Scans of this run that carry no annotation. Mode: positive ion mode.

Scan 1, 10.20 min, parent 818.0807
184.073 (155), 252.266 (156), 518.528 (999), 800.758 (139), 800.788 (92)

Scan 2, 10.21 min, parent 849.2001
547.468 (164), 548.471 (444), 549.479 (772), 550.487 (956), 551.491 (999), 573.484 (198), 574.488 (638), 575.492 (912), 576.502 (586), 577.506 (712), 601.514 (120), 602.518 (372), 603.522 (523), 813.720 (45), 831.728 (278)

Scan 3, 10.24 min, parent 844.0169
544.539 (798), 546.553 (999)

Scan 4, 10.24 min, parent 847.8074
313.272 (41), 547.469 (259), 548.473 (455), 549.485 (538), 550.488 (944), 551.500 (148), 552.504 (239), 573.484 (521), 574.489 (999), 575.500 (371), 576.504 (740), 577.518 (55), 578.519 (106), 601.516 (182), 602.519 (436), 812.716 (55), 830.726 (239)

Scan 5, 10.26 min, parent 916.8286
88.113 (238), 601.513 (12), 603.529 (32), 605.546 (252), 615.490 (12), 899.765 (49), 916.821 (999)

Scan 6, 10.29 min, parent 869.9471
184.069 (387), 571.463 (195), 572.491 (130), 572.559 (260), 575.490 (130), 596.476 (133), 599.524 (266), 782.541 (662), 782.567 (999), 782.592 (304), 834.794 (314), 852.711 (79), 855.745 (159)

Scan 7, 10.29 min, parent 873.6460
261.221 (49), 263.236 (45), 313.272 (42), 573.485 (281), 574.489 (410), 575.501 (853), 576.504 (999), 577.516 (310), 578.520 (422), 599.500 (665), 600.504 (930), 601.517 (117), 602.520 (190), 838.732 (82), 855.739 (77), 856.742 (569), 870.958 (42)

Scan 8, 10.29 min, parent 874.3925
573.485 (162), 574.489 (322), 575.501 (520), 576.504 (999), 577.515 (217), 578.520 (373), 599.501 (369), 600.504 (846), 601.514 (94), 602.520 (142), 838.730 (63), 856.743 (403)

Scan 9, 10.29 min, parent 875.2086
573.484 (88), 574.489 (281), 575.497 (543), 576.504 (835), 577.508 (999), 578.520 (336), 579.523 (347), 599.501 (163), 600.504 (645), 601.509 (852), 602.519 (111), 603.521 (144), 839.735 (79), 857.746 (543)

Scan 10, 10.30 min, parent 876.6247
263.233 (74), 574.491 (189), 575.494 (326), 576.503 (686), 577.507 (871), 578.513 (999), 579.518 (655), 580.526 (289), 581.523 (74), 599.499 (97), 600.506 (346), 601.510 (710), 602.512 (660), 603.517 (407), 604.531 (122), 840.731 (71), 858.754 (193), 859.756 (341)

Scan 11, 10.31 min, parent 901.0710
263.236 (44), 575.500 (71), 576.505 (145), 577.508 (151), 599.501 (290), 600.505 (769), 601.509 (999), 602.519 (853), 603.523 (954), 604.536 (281), 605.539 (326), 625.515 (42), 626.520 (137), 627.525 (187), 629.539 (40), 865.750 (124), 883.760 (877), 897.887 (63)

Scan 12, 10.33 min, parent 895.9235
88.114 (999), 89.117 (196), 90.117 (83), 116.144 (209), 117.150 (55), 184.078 (56), 185.083 (42), 550.478 (72), 578.498 (74), 579.515 (74), 596.477 (75), 598.580 (176), 599.488 (50), 600.612 (126), 622.484 (51), 808.585 (161), 878.716 (611), 892.806 (138)

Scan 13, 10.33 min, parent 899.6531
339.288 (62), 575.500 (191), 576.503 (239), 577.515 (71), 578.518 (91), 598.487 (77), 599.500 (670), 600.504 (945), 601.516 (702), 602.519 (999), 603.531 (342), 604.535 (494), 625.515 (183), 626.519 (298), 628.532 (53), 864.745 (97), 881.754 (107), 882.757 (747)

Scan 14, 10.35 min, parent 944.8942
88.113 (999), 89.116 (127), 102.128 (908), 549.485 (223), 575.497 (198), 577.514 (154), 601.509 (139), 603.533 (107), 645.434 (50), 671.460 (108), 927.649 (52), 927.784 (42)

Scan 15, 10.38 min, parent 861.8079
561.487 (379), 562.488 (752), 563.502 (640), 564.504 (999), 566.520 (170), 574.490 (175), 575.499 (318), 576.504 (563), 578.522 (182), 587.502 (387), 588.504 (902), 590.517 (229), 601.517 (231), 602.522 (576), 603.529 (170), 604.535 (349), 843.822 (102), 844.737 (257)

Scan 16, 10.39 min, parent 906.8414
102.129 (583), 906.839 (999)

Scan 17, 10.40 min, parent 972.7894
116.144 (999), 341.302 (129), 575.498 (140), 603.530 (267), 625.528 (78), 627.540 (226), 649.510 (59), 651.531 (159), 651.548 (59), 673.504 (40), 847.555 (68), 955.767 (72), 972.782 (562)

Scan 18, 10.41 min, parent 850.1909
549.485 (331), 550.488 (579), 551.500 (247), 552.503 (462), 575.500 (514), 576.503 (999), 577.515 (181), 578.518 (383), 603.531 (59), 604.534 (164), 832.742 (50)

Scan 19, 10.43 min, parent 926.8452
287.236 (84), 288.240 (83), 339.288 (94), 577.510 (146), 578.518 (310), 579.519 (280), 603.527 (346), 604.533 (999), 605.535 (986), 624.503 (131), 625.508 (289), 626.515 (548), 627.521 (658), 628.535 (172), 629.538 (202), 652.532 (259), 653.536 (359), 909.774 (879)

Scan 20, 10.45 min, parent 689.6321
369.350 (879), 370.353 (999)

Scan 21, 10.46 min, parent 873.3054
551.485 (115), 551.509 (100), 573.474 (70), 573.502 (70), 575.503 (999), 576.497 (47), 577.517 (637), 599.501 (647), 599.529 (72), 601.511 (447), 601.542 (48), 603.525 (64), 603.557 (48), 855.740 (322), 856.759 (76)

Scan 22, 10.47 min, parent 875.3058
263.237 (47), 575.498 (999), 577.513 (911), 601.513 (990), 603.529 (130), 857.752 (148)

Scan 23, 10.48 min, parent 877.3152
575.499 (230), 576.504 (729), 577.509 (999), 578.519 (685), 579.522 (756), 601.515 (197), 602.519 (749), 603.523 (975), 604.533 (71), 605.537 (72), 859.760 (193)

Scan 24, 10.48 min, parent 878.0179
575.496 (126), 576.504 (479), 577.508 (886), 578.514 (999), 579.523 (777), 580.526 (584), 601.515 (90), 602.519 (441), 603.523 (896), 604.527 (771), 605.538 (71), 606.541 (61), 860.763 (242)

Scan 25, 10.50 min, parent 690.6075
107.084 (42), 135.118 (59), 260.241 (49), 369.352 (583), 370.353 (999), 371.346 (146), 371.369 (132), 371.388 (176)

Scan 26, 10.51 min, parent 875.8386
263.236 (41), 574.487 (56), 575.500 (546), 576.503 (873), 577.515 (535), 578.518 (843), 580.533 (50), 601.515 (560), 602.518 (999), 603.531 (55), 604.534 (117), 840.743 (44), 858.758 (217)

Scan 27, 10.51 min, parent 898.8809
203.179 (46), 287.237 (86), 313.254 (52), 313.272 (88), 339.287 (98), 551.499 (632), 575.499 (136), 577.512 (999), 579.524 (74), 599.497 (497), 601.515 (419), 603.513 (51), 603.538 (81), 625.515 (505), 811.581 (51), 863.747 (63), 880.752 (97), 881.751 (303)

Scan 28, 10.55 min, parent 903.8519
577.515 (80), 578.520 (244), 579.523 (346), 580.525 (259), 600.505 (122), 601.511 (361), 602.515 (640), 603.522 (987), 604.529 (999), 605.539 (620), 606.544 (575), 607.553 (149), 608.556 (111), 628.535 (119), 629.536 (267), 630.540 (239), 868.770 (71), 886.779 (557)

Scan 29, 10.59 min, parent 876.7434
265.253 (55), 577.516 (999), 603.531 (780), 859.770 (75)

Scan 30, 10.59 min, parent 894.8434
59.065 (12), 88.114 (183), 552.511 (30), 577.518 (92), 578.520 (50), 589.521 (226), 591.532 (113), 601.523 (87), 603.516 (24), 615.564 (24), 859.706 (19), 894.840 (999)

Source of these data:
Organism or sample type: Homo sapiens
Study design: Plasma lipidomics of patients with metabolic syndrome across several clinic visits, compared with control subjects. Pooled plasma, experiment pools and lipid standards serve as quality controls.
Material: plasma
Time: visit 3
Clinical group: metabolic syndrome
Data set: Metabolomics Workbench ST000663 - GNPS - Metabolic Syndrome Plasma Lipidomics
